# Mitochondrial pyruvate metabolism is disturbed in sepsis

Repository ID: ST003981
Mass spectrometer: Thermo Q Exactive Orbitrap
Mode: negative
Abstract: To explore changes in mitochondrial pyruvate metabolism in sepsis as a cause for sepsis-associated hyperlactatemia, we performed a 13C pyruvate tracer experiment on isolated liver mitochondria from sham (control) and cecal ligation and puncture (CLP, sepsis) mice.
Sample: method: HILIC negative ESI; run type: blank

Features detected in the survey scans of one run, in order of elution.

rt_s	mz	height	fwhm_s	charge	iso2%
1600	127.001	5.5e6	36	-	-
1600	208.134	3.1e6	25	1	-
1600	256.191	2.4e6	15	1	-
1600	222.149	1.8e6	26	-	-
1600	316.248	1.5e6	15	-	-
1600	698.541	1.3e6	11	-	-
1600	328.222	1.2e6	15	-	-
1600	480.217	5.6e5	18	-	-
1600	631.481	5.1e5	10	-	-
1600	181.050	3.8e5	7	-	-
1601	355.258	4.0e6	45	-	-
1601	629.465	1.3e6	10	-	-
1601	356.242	8.6e5	29	-	-
1601	595.506	5.8e5	13	-	-
1601	305.162	4.0e5	14	-	-
1601	340.247	3.8e5	13	-	-
1601	117.925	3.7e5	5	-	-
1601	327.263	3.4e5	3	-	-
1601	203.056	3.2e5	4	-	-
1602	300.217	2.5e6	24	-	-
1602	241.163	3.3e5	7	-	-
1602	575.418	1.4e6	20	-	-
1602	259.136	5.8e5	16	-	-
1602	225.149	3.8e5	10	-	-
1602	331.214	3.6e5	11	-	-
1603	373.269	1.3e6	20	-	-
1603	306.206	5.4e6	13	1	-
1603	266.212	4.8e6	19	-	-
1603	283.201	3.7e5	6	-	-
1603	401.328	3.4e5	8	-	-
1604	317.198	1.7e6	18	-	-
1604	356.261	8.4e5	46	-	-
1604	384.241	7.8e5	10	-	-
1604	185.043	7.5e5	49	-	-
1604	167.071	3.8e5	11	-	-
1604	409.269	1.0e6	18	-	-
1604	319.195	6.2e5	18	-	-
1604	394.293	5.8e5	16	-	-
1604	285.254	4.3e5	22	-	-
1604	171.150	3.8e5	14	-	-
